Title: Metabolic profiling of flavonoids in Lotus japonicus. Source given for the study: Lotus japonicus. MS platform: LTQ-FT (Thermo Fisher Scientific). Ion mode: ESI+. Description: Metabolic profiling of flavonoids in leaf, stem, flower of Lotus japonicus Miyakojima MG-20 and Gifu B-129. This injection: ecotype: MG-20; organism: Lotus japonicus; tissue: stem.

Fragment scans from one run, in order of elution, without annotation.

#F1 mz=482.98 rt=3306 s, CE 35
439.95 70
440.96 37
441.92 100
442.93 17
457.11 2
457.73 3
458.83 4
459.72 8

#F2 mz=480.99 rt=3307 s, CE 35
437.97 5
438.93 12
439.95 100
440.92 16
456.87 4
457.65 7

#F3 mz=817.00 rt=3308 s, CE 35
242.23 7
343.93 8
345.89 11
348.05 7
437.97 39
438.98 7
439.96 100
441.03 19
441.99 38
443.87 11
455.60 6
457.44 8
533.90 15
536.11 7

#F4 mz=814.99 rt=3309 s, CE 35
242.11 9
343.91 10
346.00 12
437.97 75
439.16 16
440.00 100
440.94 11
442.00 16
455.33 5
457.58 6
531.93 11
533.98 11
617.14 5
619.01 6

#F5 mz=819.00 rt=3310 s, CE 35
242.08 7
244.09 6
345.99 17
348.01 12
437.98 18
439.91 100
440.97 19
441.93 81
442.98 13
443.96 11
459.44 5
534.01 12
535.98 13
619.12 6

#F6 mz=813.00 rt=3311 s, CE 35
242.12 7
344.00 17
346.06 6
437.94 100
438.98 12
439.95 54
531.91 16
533.97 7
680.13 10
680.89 6
737.05 54
737.95 12
788.66 7
802.57 26

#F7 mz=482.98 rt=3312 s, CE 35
439.94 100
440.95 27
441.93 76
442.95 13
457.65 7
458.69 3
459.52 7

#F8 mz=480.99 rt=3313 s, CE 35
438.00 8
439.22 19
439.99 100
441.00 17
456.78 2
457.52 9

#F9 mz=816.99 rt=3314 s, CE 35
242.21 5
244.21 4
343.99 11
345.92 15
348.01 9
437.97 44
439.22 14
440.03 100
440.99 18
441.95 41
457.19 8
531.85 4
533.93 10
535.93 4

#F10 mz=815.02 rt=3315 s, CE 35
242.14 5
244.24 6
343.99 18
346.03 11
437.99 71
439.15 17
439.99 100
440.97 7
442.00 21
455.78 6
457.36 8
531.96 9
534.00 15
619.53 5

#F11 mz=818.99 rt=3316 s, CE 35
244.25 10
344.10 9
346.02 21
347.90 12
438.06 17
439.08 8
440.00 100
441.04 32
441.96 86
443.03 19
443.99 13
457.38 6
534.06 12
536.11 21

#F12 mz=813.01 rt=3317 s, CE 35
242.03 10
344.00 13
345.92 8
437.95 100
439.20 12
439.99 48
531.95 19
533.99 11
680.07 11
681.01 7
736.73 19
737.48 33
789.03 10
802.77 11

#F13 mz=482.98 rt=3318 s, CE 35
439.94 48
440.98 34
441.93 100
442.96 18
457.54 4
458.55 4
459.50 9

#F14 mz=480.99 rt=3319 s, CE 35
438.01 20
439.19 19
440.00 100
440.99 18
455.55 2
457.38 10

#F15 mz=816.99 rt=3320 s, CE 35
242.05 7
343.91 8
345.98 14
348.00 5
437.96 38
439.10 11
439.95 100
441.14 17
441.97 32
457.68 4
531.93 5
533.96 14
535.97 6
619.15 6

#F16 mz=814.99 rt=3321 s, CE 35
242.03 13
344.12 18
345.97 23
437.90 94
439.04 19
439.98 100
440.99 12
441.98 21
455.50 6
457.72 6
531.96 14
533.92 20
617.08 6
618.97 8

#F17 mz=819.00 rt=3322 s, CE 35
242.15 8
346.03 21
348.03 14
437.95 23
439.92 100
440.97 21
441.97 90
443.03 14
444.02 16
457.64 5
459.59 6
533.92 18
536.04 14
619.00 6

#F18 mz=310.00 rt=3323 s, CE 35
201.95 14
204.00 19
208.12 7
209.13 10
244.13 33
245.11 24
246.07 73
247.07 22
267.19 15
267.99 66
268.98 10
280.93 12
281.99 100
283.01 15

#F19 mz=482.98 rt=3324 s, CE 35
439.96 26
440.95 31
441.91 100
442.99 17
457.51 3
458.80 6
459.64 8

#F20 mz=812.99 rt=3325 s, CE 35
344.00 17
346.10 8
437.98 100
438.93 13
440.07 49
455.46 8
531.93 15
680.31 9
680.94 16
736.68 17
737.42 49
738.35 7
789.03 14
802.81 20

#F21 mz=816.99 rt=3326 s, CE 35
242.01 8
343.84 9
345.98 18
347.98 7
437.96 49
438.89 7
439.99 100
440.94 15
442.06 43
442.99 5
444.09 5
533.98 14
536.07 8
619.13 5

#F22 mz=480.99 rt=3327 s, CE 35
438.04 49
439.21 18
440.01 100
440.96 18
455.51 4
456.67 2
457.53 9

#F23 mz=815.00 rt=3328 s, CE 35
242.06 8
343.91 17
346.01 17
438.00 93
438.99 14
439.97 100
440.97 10
441.92 18
455.43 6
457.56 8
531.96 12
533.99 12
617.12 5
619.20 5

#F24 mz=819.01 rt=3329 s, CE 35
344.05 7
345.93 17
348.01 13
437.94 17
439.94 100
441.09 24
442.01 82
442.98 15
443.95 12
457.45 5
459.63 7
533.86 12
535.95 12
618.96 6

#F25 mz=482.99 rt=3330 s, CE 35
439.98 52
440.97 31
441.97 100
442.97 16
457.18 5
458.15 4
458.92 2
459.56 9

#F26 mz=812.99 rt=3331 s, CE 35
242.09 9
343.94 22
346.03 11
437.95 100
439.14 23
440.09 52
532.07 25
533.92 11
680.75 15
720.58 7
723.63 7
737.48 37
788.96 9
802.79 11

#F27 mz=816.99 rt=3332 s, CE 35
242.19 5
344.05 7
346.03 16
347.99 7
437.94 48
438.99 8
439.99 100
441.10 19
442.01 42
443.95 5
457.59 7
534.03 13
536.12 5
619.07 6

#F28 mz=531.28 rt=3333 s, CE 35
233.17 23
234.21 4
295.13 7
297.05 100
298.05 14
314.73 5

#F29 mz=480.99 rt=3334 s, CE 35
437.99 14
439.18 17
440.03 100
441.11 17
456.52 2
457.46 9

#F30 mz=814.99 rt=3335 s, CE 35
242.15 11
344.02 18
346.06 17
437.93 100
438.95 20
439.96 100
440.98 10
441.95 16
457.51 6
532.01 12
533.23 6
533.90 12
617.14 6
618.98 7
